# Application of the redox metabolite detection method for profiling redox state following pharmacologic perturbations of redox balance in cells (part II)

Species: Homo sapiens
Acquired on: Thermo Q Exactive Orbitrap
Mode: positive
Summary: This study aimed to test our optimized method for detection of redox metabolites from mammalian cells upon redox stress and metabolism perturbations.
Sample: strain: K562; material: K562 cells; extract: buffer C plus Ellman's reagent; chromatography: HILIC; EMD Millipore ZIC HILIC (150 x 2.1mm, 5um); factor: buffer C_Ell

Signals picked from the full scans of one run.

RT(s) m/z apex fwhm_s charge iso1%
646 160.042 9.1e4 39 - -
646 298.992 8.8e4 11 - -
646 100.076 7.3e4 11 - -
648 529.986 1.1e6 9 - -
648 244.079 9.8e5 11 1 8
648 120.065 5.3e5 19 - -
648 184.082 4.4e5 24 - -
648 389.131 3.1e5 15 - -
648 192.050 3.0e5 39 - -
648 247.047 2.9e5 15 - -
648 225.016 2.8e5 13 - -
648 730.069 2.3e5 11 - -
648 127.039 2.3e5 19 - -
648 313.029 2.2e5 17 - -
648 747.906 2.0e5 30 - -
648 854.121 1.6e5 15 - -
648 231.011 1.6e5 13 - -
648 81.033 1.2e5 9 - -
648 790.009 1.2e5 9 - -
648 190.034 9.7e4 17 - -
648 156.042 8.9e4 15 - -
648 248.031 8.5e4 24 - -
648 304.161 7.9e4 11 - -
648 306.074 7.4e4 9 - -
648 374.155 7.3e4 17 - -
648 337.030 6.7e4 11 - -
648 233.026 6.2e4 9 - -
651 214.091 1.1e6 54 1 7
651 360.139 1.1e6 13 1 14
651 725.925 1.1e6 17 1 29
651 261.036 8.3e5 11 - -
651 338.341 6.1e5 237 - -
651 741.903 4.8e5 22 - -
651 447.067 4.5e5 15 - -
651 184.065 4.2e5 17 - -
651 324.058 2.9e5 15 - -
651 772.485 2.2e5 9 - -
651 226.128 1.8e5 17 - -
651 368.063 1.8e5 26 - -
651 277.055 1.7e5 11 - -
651 298.096 1.7e5 37 - -
651 137.059 1.5e5 15 - -
651 86.060 1.4e5 35 - -
651 295.149 1.2e5 13 - -
651 301.070 1.1e5 9 - -
651 318.081 1.1e5 9 - -
651 316.994 1.0e5 11 - -
651 150.055 9.8e4 13 - -
651 182.081 8.6e4 17 - -
651 780.471 8.1e4 9 - -
651 193.133 6.0e4 13 - -
651 219.017 6.0e4 9 - -
653 397.164 1.1e6 28 1 18
653 273.036 1.1e6 17 1 9
653 710.034 1.1e6 13 1 32
653 137.065 4.8e5 15 - -
653 260.044 2.8e5 15 - -
653 396.091 2.6e5 9 - -
653 219.005 2.4e5 13 - -
653 237.015 1.9e5 11 - -
653 726.012 1.8e5 11 - -
653 420.318 1.7e5 399 - -
653 212.105 1.5e5 19 - -
653 244.066 1.2e5 9 - -
653 567.969 1.0e5 24 - -
653 308.090 9.9e4 17 - -
653 823.987 8.8e4 11 - -
653 537.165 8.6e4 220 - -
653 708.253 7.6e4 9 - -
653 951.264 7.5e4 9 - -
653 935.028 6.8e4 11 - -
653 129.066 6.2e4 19 - -
655 545.949 5.3e5 15 - -
655 546.999 3.6e5 15 1 21
655 643.925 3.0e5 19 - -
655 586.975 2.7e5 17 - -
655 97.991 2.2e5 24 - -
655 553.060 2.1e5 19 - -
655 433.330 1.9e5 338 - -
655 346.124 1.7e5 22 - -
655 336.104 1.7e5 17 - -
655 194.117 1.7e5 510 - -
655 322.112 1.3e5 15 - -
655 213.094 1.2e5 41 - -
655 290.123 1.2e5 9 - -
655 177.958 1.1e5 32 - -
655 203.006 1.1e5 19 - -
655 241.154 1.1e5 226 - -
655 244.190 1.1e5 231 - -
655 119.035 1.0e5 15 - -
655 525.029 1.0e5 11 - -
655 426.101 1.0e5 9 - -
655 560.924 9.9e4 13 - -
655 291.047 9.0e4 11 - -
655 136.931 9.0e4 17 - -
655 276.155 8.5e4 19 - -
655 126.999 8.0e4 13 - -
655 786.598 7.9e4 35 - -
655 285.199 6.6e4 9 - -
657 205.082 5.2e5 17 - -
657 266.088 8.4e4 39 - -
657 113.107 7.6e4 102 - -
657 463.097 7.6e4 9 - -
657 464.372 7.5e4 24 - -
659 950.932 1.2e5 9 - -
659 281.099 1.1e5 22 - -
659 359.084 8.5e4 11 - -
661 287.063 1.3e5 15 - -
661 761.587 1.1e5 48 - -
661 491.090 6.9e4 13 - -
661 383.217 6.3e4 41 - -
661 90.055 5.6e4 11 - -
661 206.085 5.0e4 9 - -
664 176.037 4.5e5 11 - -
664 912.004 4.0e5 13 1 26
664 567.061 3.9e5 15 1 19
664 298.114 2.9e5 13 - -
664 268.103 2.1e5 43 - -
664 212.085 1.4e5 48 - -
664 274.971 1.1e5 13 - -
664 328.011 1.1e5 233 - -
664 247.093 7.0e4 13 - -
664 409.183 6.6e4 54 - -
664 404.981 6.0e4 9 - -
664 74.060 6.0e4 57 - -
664 178.950 5.8e4 11 - -
664 128.070 5.2e4 9 - -
664 225.196 5.2e4 24 - -
666 589.044 9.2e5 15 1 17
666 809.011 2.9e5 11 - -
666 426.991 2.4e5 15 - -
666 97.029 2.1e5 15 - -
666 274.014 2.0e5 13 - -
666 319.113 1.3e5 13 - -
666 502.986 1.3e5 13 - -
666 551.968 9.3e4 17 - -
666 292.982 9.1e4 13 - -
666 307.032 8.9e4 11 - -
666 612.119 7.8e4 13 - -
666 195.977 6.7e4 13 - -
666 145.049 6.2e4 9 - -
666 166.086 6.2e4 65 - -
668 226.055 3.1e5 17 - -
668 611.025 1.8e5 13 - -
668 254.087 1.2e5 17 - -
668 285.200 1.0e5 39 - -
668 172.170 7.1e4 20 - -
668 366.116 6.4e4 15 - -
668 374.063 6.4e4 26 - -
668 198.128 5.8e4 15 - -
668 131.162 5.7e4 20 - -
668 155.107 5.6e4 15 - -
670 303.047 1.1e6 20 1 10
670 188.176 9.9e5 72 - -
670 191.066 7.3e5 15 - -
670 529.987 6.3e5 24 - -
670 372.544 5.1e5 11 2 32
670 282.097 3.2e5 13 - -
670 343.039 2.7e5 15 - -
670 231.011 2.6e5 17 - -
670 184.065 2.3e5 15 - -
670 228.195 1.6e5 379 - -
670 86.096 8.4e4 35 - -
670 313.111 6.6e4 9 - -
670 100.076 6.2e4 37 - -
670 195.088 4.9e4 20 - -
672 744.082 6.6e5 17 1 27
672 123.055 6.4e5 143 - -
672 138.055 3.9e5 15 - -
672 538.083 2.5e5 15 - -
672 176.147 2.1e5 17 - -
672 364.065 1.8e5 15 - -
672 321.057 1.2e5 13 - -
674 665.038 1.3e5 15 - -
674 189.179 1.2e5 72 - -
674 172.060 1.1e5 13 - -
674 130.086 6.9e4 15 - -
674 253.103 6.2e4 15 - -
677 306.094 3.2e5 15 - -
677 233.124 2.5e5 20 - -
677 768.031 2.1e5 13 - -
677 790.011 1.6e5 13 - -
677 158.096 9.4e4 218 - -
677 475.203 9.1e4 11 - -
677 334.124 8.9e4 15 - -
677 145.049 8.2e4 11 - -
677 128.070 5.3e4 9 - -
677 811.992 5.1e4 9 - -
677 123.117 5.0e4 44 - -
679 243.026 1.0e6 15 1 8
679 261.036 9.9e5 13 1 6
679 177.050 7.5e5 13 - -
679 207.005 7.0e5 13 - -
679 278.063 5.6e5 13 - -
679 631.169 4.8e5 11 1 21
679 408.160 3.9e5 13 - -
679 521.066 3.6e5 11 - -
679 287.087 3.1e5 13 - -
679 134.045 3.1e5 15 - -
679 543.049 2.7e5 11 - -
679 199.032 2.5e5 11 - -
679 587.109 2.3e5 11 - -
679 343.053 2.2e5 15 - -
679 298.052 2.0e5 15 - -
679 431.102 1.7e5 11 - -
679 402.977 1.5e5 17 - -
679 437.079 1.2e5 9 - -
679 471.058 1.0e5 17 - -
679 109.028 9.2e4 11 - -
679 934.089 9.2e4 11 - -
679 483.014 8.7e4 13 - -
679 159.040 8.3e4 13 - -
679 269.076 8.3e4 13 - -
679 488.164 8.0e4 13 - -
679 298.992 7.5e4 13 - -
679 364.099 6.6e4 11 - -
679 434.334 5.3e4 20 - -
681 333.057 2.0e5 20 - -
681 378.186 1.7e5 15 - -
681 362.119 1.5e5 13 - -
681 158.045 1.5e5 15 - -
681 208.169 1.4e5 228 - -
681 305.000 1.3e5 17 - -
681 366.069 1.1e5 17 - -
681 222.108 1.0e5 11 - -
681 260.052 1.0e5 13 - -
681 538.164 8.1e4 30 - -
681 88.039 7.1e4 9 - -
681 79.021 5.4e4 39 - -
681 332.330 5.3e4 9 - -
681 193.133 5.2e4 15 - -
683 484.276 9.0e5 17 1 23
683 204.147 1.2e5 22 - -
683 448.363 7.7e4 100 - -
683 391.181 7.2e4 11 - -
683 221.149 6.8e4 13 - -
683 198.128 6.2e4 50 - -
683 576.410 4.9e4 26 - -
685 187.000 9.8e5 17 - -
685 370.073 4.8e5 13 1 14
685 140.995 4.0e5 17 - -
685 618.072 2.6e5 50 - -
685 243.073 2.4e5 20 - -
685 391.043 1.1e5 15 - -
685 204.027 8.2e4 15 - -
685 351.068 8.0e4 17 - -
685 203.140 7.2e4 15 - -
685 426.007 6.5e4 17 - -
685 265.008 6.3e4 9 - -
685 265.179 6.1e4 109 - -
685 706.509 5.5e4 11 - -
685 129.066 5.2e4 41 - -
685 291.639 5.1e4 15 - -
687 746.098 5.6e5 17 1 26
687 208.982 5.0e5 17 - -
687 404.025 2.7e5 17 - -
687 290.145 2.2e5 15 - -
687 199.169 1.2e5 226 - -
687 428.275 1.0e5 115 - -
687 373.552 7.4e4 11 - -
687 265.055 6.6e4 15 - -
687 120.056 6.0e4 59 - -
687 172.169 5.9e4 126 - -
687 169.122 5.9e4 37 - -
690 442.146 9.7e5 15 1 19
690 339.263 8.7e5 104 - -
690 284.196 5.9e5 102 - -
690 304.161 3.4e5 15 - -
690 295.093 2.3e5 15 - -
690 464.128 1.9e5 13 - -
690 383.399 1.9e5 104 - -
690 230.964 1.8e5 20 - -
690 263.087 1.4e5 22 - -
690 336.139 1.4e5 9 - -
690 768.078 1.1e5 11 - -
690 291.082 8.9e4 11 - -
690 252.992 8.3e4 15 - -
690 400.243 7.5e4 63 - -
690 240.924 6.7e4 20 - -
690 350.922 6.7e4 13 - -
690 368.063 6.6e4 24 - -
690 253.102 6.3e4 17 - -
690 184.181 5.7e4 59 - -
690 282.221 5.7e4 39 - -
690 275.934 5.5e4 31 - -
690 374.155 5.2e4 11 - -
692 181.008 9.5e4 22 - -
692 276.155 8.8e4 13 - -
692 452.843 6.2e4 20 - -
692 328.940 5.4e4 15 - -
694 645.130 3.8e5 17 1 25
694 617.947 2.3e5 39 - -
694 551.968 9.6e4 15 - -
694 667.113 8.2e4 15 - -
694 430.861 7.7e4 26 - -
694 372.951 5.9e4 15 - -
694 332.884 5.3e4 22 - -
694 136.931 5.2e4 24 - -
696 323.069 2.1e5 17 - -
696 618.323 1.3e5 20 - -
696 431.384 9.1e4 98 - -
696 358.233 8.2e4 98 - -
696 360.140 5.7e4 9 - -
696 227.175 4.9e4 22 - -
698 192.050 2.6e5 13 - -
698 262.906 2.4e5 26 - -
698 340.080 2.0e5 13 - -
698 206.055 1.3e5 44 - -
698 237.196 1.1e5 233 - -
698 262.139 9.6e4 22 - -
698 212.087 8.9e4 9 - -
698 380.857 8.5e4 20 - -
698 382.865 7.3e4 20 - -
698 131.162 6.1e4 41 - -
698 159.149 5.6e4 17 - -
698 436.866 5.0e4 17 - -
701 142.948 5.6e5 31 - -
701 467.996 1.9e5 17 - -
701 706.082 1.2e5 41 - -
701 164.930 1.1e5 28 - -
701 706.368 9.3e4 20 - -
701 164.128 6.4e4 28 - -
701 354.866 5.0e4 15 - -
703 617.822 2.2e5 55 - -
703 618.198 1.5e5 70 - -
703 705.939 8.6e4 31 - -
703 489.964 6.9e4 11 - -
703 278.202 5.6e4 39 - -
703 290.098 4.9e4 13 - -
705 205.154 1.1e6 15 1 8
705 190.971 2.1e5 11 - -
705 212.953 2.1e5 11 - -
705 201.984 1.7e5 15 - -
705 712.006 1.3e5 26 - -
705 129.138 1.2e5 20 - -
705 749.081 1.0e5 13 - -
705 139.050 8.4e4 185 - -
705 212.084 8.0e4 15 - -
705 184.064 7.9e4 9 - -
705 203.006 7.1e4 28 - -
705 166.107 6.7e4 37 - -
705 173.103 6.7e4 15 - -
705 950.709 6.3e4 13 - -
705 332.912 5.7e4 11 - -
707 146.165 9.9e5 31 1 8
707 168.989 4.2e5 13 - -
707 238.038 3.3e5 13 - -
707 158.165 2.6e5 31 - -
707 657.122 2.4e5 13 1 25
707 150.979 2.0e5 13 - -
707 309.165 1.7e5 17 - -
707 308.081 1.6e5 16 - -
707 618.324 1.5e5 13 - -
707 476.078 8.2e4 11 - -
707 151.112 6.6e4 157 - -
707 289.139 6.3e4 35 - -
707 172.133 6.3e4 91 - -
707 192.005 6.0e4 9 - -
707 618.449 5.1e4 17 - -
709 454.096 4.1e5 13 1 14
709 234.077 3.0e5 41 - -
709 399.144 1.4e5 39 - -
709 619.166 1.1e5 13 - -
709 669.078 1.1e5 13 - -
709 484.116 1.1e5 13 - -
709 651.106 8.2e4 11 - -
709 671.074 5.2e4 11 - -
711 277.102 1.1e6 13 1 12
711 147.113 2.9e5 13 - -
711 259.092 2.5e5 13 - -
711 590.089 2.4e5 15 1 22
711 130.086 1.5e5 13 - -
711 298.186 8.5e4 11 - -
711 129.102 7.7e4 15 - -
711 706.511 7.3e4 26 - -
711 466.013 6.3e4 9 - -
714 262.050 3.0e5 31 - -
714 285.069 8.2e4 13 - -
714 374.062 5.9e4 44 - -
714 169.133 5.4e4 33 - -
714 291.639 5.0e4 15 - -
716 340.267 1.7e5 109 - -
716 257.153 1.1e5 57 - -
716 308.090 8.1e4 16 - -
716 642.879 7.7e4 9 - -
716 605.923 6.9e4 17 - -
716 711.936 5.8e4 13 - -
718 620.898 1.9e5 17 - -
718 626.903 1.4e5 17 - -
718 212.105 1.3e5 9 - -
718 97.027 1.1e5 17 - -
718 184.082 9.1e4 13 - -
718 702.897 7.9e4 13 - -
718 253.102 5.8e4 9 - -
718 718.874 5.2e4 11 - -
718 606.919 5.0e4 13 - -
720 245.076 1.1e6 15 1 10
720 547.971 6.7e5 17 1 22
720 194.084 4.4e5 156 - -
720 604.922 3.7e5 15 - -
